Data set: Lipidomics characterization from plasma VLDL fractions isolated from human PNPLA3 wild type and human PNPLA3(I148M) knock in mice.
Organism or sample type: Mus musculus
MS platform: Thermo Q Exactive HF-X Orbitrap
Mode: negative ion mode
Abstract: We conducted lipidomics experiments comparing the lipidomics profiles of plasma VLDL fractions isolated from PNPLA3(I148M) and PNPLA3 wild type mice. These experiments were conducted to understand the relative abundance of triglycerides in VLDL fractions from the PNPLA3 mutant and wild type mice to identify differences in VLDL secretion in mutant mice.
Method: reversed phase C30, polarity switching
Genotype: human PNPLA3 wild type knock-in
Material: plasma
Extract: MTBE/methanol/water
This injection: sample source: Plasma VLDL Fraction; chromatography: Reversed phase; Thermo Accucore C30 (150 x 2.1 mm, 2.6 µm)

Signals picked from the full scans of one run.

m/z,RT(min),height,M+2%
248.9052,0.21,3.5e5,-
248.9448,0.22,2.0e5,-
352.8542,0.27,1.8e5,-
224.8710,0.27,9.3e4,-
229.0080,0.33,7.2e4,-
225.8972,0.43,2.9e5,-
352.8541,0.43,1.7e5,-
303.9142,0.43,9.1e4,-
562.8746,0.57,1.9e5,-
538.9265,0.57,8.9e4,-
225.8972,0.60,3.6e5,-
212.8817,0.60,3.0e5,-
303.9142,0.60,2.3e5,-
348.8587,0.60,1.9e5,-
357.9048,0.60,7.4e4,-
249.0413,0.61,2.9e5,-
224.8691,0.61,8.9e4,-
248.9370,0.69,1.0e5,-
248.9538,0.73,2.5e5,-
378.9330,0.73,1.0e5,-
224.8659,0.75,9.3e4,-
249.0413,0.76,3.0e5,-
604.8510,0.85,8.3e4,-
248.9405,0.89,1.6e5,-
314.9093,0.92,2.5e5,-
223.7979,0.96,1.1e5,-
409.1088,0.96,1.0e5,-
206.8393,0.99,3.2e5,-
231.9174,0.99,1.6e5,-
229.9203,1.01,2.6e5,-
307.8979,1.01,2.6e5,-
349.9453,1.01,1.7e5,-
226.9944,1.01,1.6e5,-
213.8729,1.01,9.3e4,-
296.8904,1.01,8.9e4,-
316.9486,1.02,2.1e5,-
238.9318,1.02,1.9e5,-
492.8746,1.02,1.5e5,-
218.9653,1.02,1.2e5,-
460.9106,1.02,1.1e5,-
508.8881,1.02,1.1e5,-
494.8718,1.04,1.6e5,-
316.9608,1.04,1.6e5,-
306.9194,1.04,1.4e5,-
458.9135,1.04,1.0e5,-
384.9359,1.04,8.4e4,-
521.8905,1.04,7.4e4,-
222.9783,1.05,2.2e5,-
496.8687,1.05,1.3e5,-
257.9394,1.07,3.1e5,-
225.8970,1.07,2.3e5,-
249.0021,1.07,1.9e5,-
248.9414,1.07,1.9e5,-
303.9142,1.07,1.0e5,-
227.8940,1.07,8.9e4,-
224.8034,1.07,7.9e4,-
298.9433,1.08,1.8e5,-
241.1445,1.08,1.8e5,-
246.9059,1.10,2.2e5,-
244.9082,1.10,2.2e5,-
343.0577,1.10,9.7e4,-
284.1141,1.10,7.9e4,-
526.8358,1.10,7.7e4,-
510.8829,1.11,1.4e5,-
542.8497,1.11,1.0e5,-
248.8965,1.13,2.7e5,-
227.0714,1.13,9.7e4,-
530.8298,1.13,9.4e4,-
462.9076,1.13,8.6e4,-
528.8325,1.14,9.4e4,-
544.8456,1.14,8.3e4,-
239.0925,1.16,1.9e5,-
211.0973,1.19,2.1e5,-
550.8799,1.19,8.5e4,-
498.9313,1.20,2.7e5,-
447.1349,1.20,2.1e5,-
258.0776,1.22,8.0e4,-
224.8633,1.23,8.1e4,-
209.1544,1.25,8.5e4,-
305.1188,1.25,7.3e4,-
253.1447,1.26,1.3e5,-
448.0424,1.29,3.5e5,-
201.1130,1.29,1.2e5,-
295.1555,1.29,1.1e5,-
322.9709,1.31,1.2e5,-
213.0556,1.31,1.0e5,-
248.9449,1.34,1.8e5,-
349.8734,1.37,7.3e4,-
309.1712,1.38,2.2e5,-
236.1057,1.38,1.2e5,-
223.7980,1.38,1.1e5,-
287.0678,1.38,7.5e4,-
333.0771,1.40,1.1e5,-
248.9494,1.41,1.3e5,-
215.0511,1.41,8.9e4,-
221.1543,1.41,8.4e4,-
221.8005,1.43,8.6e4,-
317.0823,1.44,9.6e4,-
242.0825,1.46,3.6e5,-
356.0757,1.46,1.1e5,-
409.1085,1.47,2.1e5,-
523.1018,1.49,1.9e5,-
282.0985,1.53,9.9e4,-
224.8578,1.55,1.0e5,-
239.0672,1.55,7.2e4,-
249.0060,1.56,2.0e5,-
225.7955,1.58,1.0e5,-
222.8976,1.58,7.9e4,-
293.1402,1.61,1.6e5,-
248.9408,1.62,2.3e5,-
248.9059,1.62,2.0e5,-
249.0018,1.62,1.9e5,-
205.8394,1.64,2.6e5,-
207.8366,1.64,2.4e5,-
236.9298,1.64,1.6e5,-
362.8759,1.64,1.0e5,-
250.9806,1.64,7.4e4,-
289.0877,1.67,1.1e5,-
209.9265,1.68,8.6e4,-
433.1411,1.70,1.8e5,-
388.1561,1.70,1.3e5,-
248.9494,1.74,1.4e5,-
248.9373,1.74,9.4e4,-
502.1492,1.74,8.9e4,-
224.8571,1.83,1.0e5,-
279.1642,1.95,1.9e5,-
248.9537,1.97,2.5e5,-
586.3156,1.97,9.4e4,-
212.9648,1.97,7.7e4,-
230.9560,1.98,9.2e4,-
248.9424,2.01,2.2e5,-
249.0020,2.01,2.0e5,-
249.0503,2.03,2.7e5,-
562.3157,2.03,1.4e5,-
241.1809,2.04,1.1e5,-
304.9145,2.07,8.6e4,-
353.2008,2.10,3.4e5,-
512.2999,2.10,1.2e5,-
248.9376,2.12,1.1e5,-
337.9064,2.15,2.9e5,-
249.0088,2.18,1.2e5,-
397.2267,2.21,2.2e5,-
248.9973,2.21,1.9e5,-
441.2530,2.24,1.4e5,-
323.1902,2.27,1.2e5,-
224.8946,2.27,9.4e4,-
485.2797,2.27,7.5e4,-
319.2282,2.28,1.2e5,-
552.3104,2.28,8.3e4,-
528.3102,2.42,1.9e5,-
424.8886,2.42,1.2e5,-
249.9639,2.42,9.0e4,-
552.2746,2.44,2.6e5,-
371.1189,2.44,1.4e5,-
280.9400,2.45,2.3e5,-
656.3191,2.45,1.1e5,-
383.0803,2.45,9.8e4,-
638.8134,2.45,7.5e4,-
238.0079,2.46,1.6e5,-
349.8736,2.46,7.6e4,-
256.9554,2.49,1.3e5,-
632.3187,2.53,2.3e5,-
248.9377,2.53,1.4e5,-
248.9447,2.54,2.2e5,-
359.1083,2.54,8.7e4,-
249.0092,2.56,1.1e5,-
367.2164,2.56,9.4e4,-
616.8700,2.56,8.3e4,-
540.9240,2.56,7.3e4,-
249.0019,2.57,1.7e5,-
369.8785,2.57,1.5e5,-
505.3138,2.57,1.2e5,-
485.1402,2.57,7.7e4,-
526.3155,2.59,2.6e5,-
248.9414,2.60,2.2e5,-
528.2738,2.60,1.5e5,-
248.9494,2.62,1.6e5,-
224.8571,2.63,7.9e4,-
248.8288,2.65,7.6e4,-
552.3316,2.78,1.4e5,-
337.2059,2.85,2.4e5,-
248.9379,2.86,1.6e5,-
307.1955,2.86,1.3e5,-
224.8564,2.86,9.4e4,-
248.8288,2.88,7.7e4,-
248.9494,2.89,1.9e5,-
249.0095,2.91,1.2e5,-
249.0503,2.95,2.7e5,-
339.2004,2.99,1.9e5,-
248.9059,3.01,2.6e5,-
212.8816,3.02,3.5e5,-
233.9308,3.02,2.2e5,-
348.8585,3.02,1.8e5,-
225.9081,3.02,1.4e5,-
227.9067,3.02,1.1e5,-
248.8318,3.02,8.6e4,-
392.8199,3.02,8.5e4,-
371.8764,3.05,7.7e4,-
452.2788,3.07,2.6e5,-
357.9046,3.07,8.1e4,-
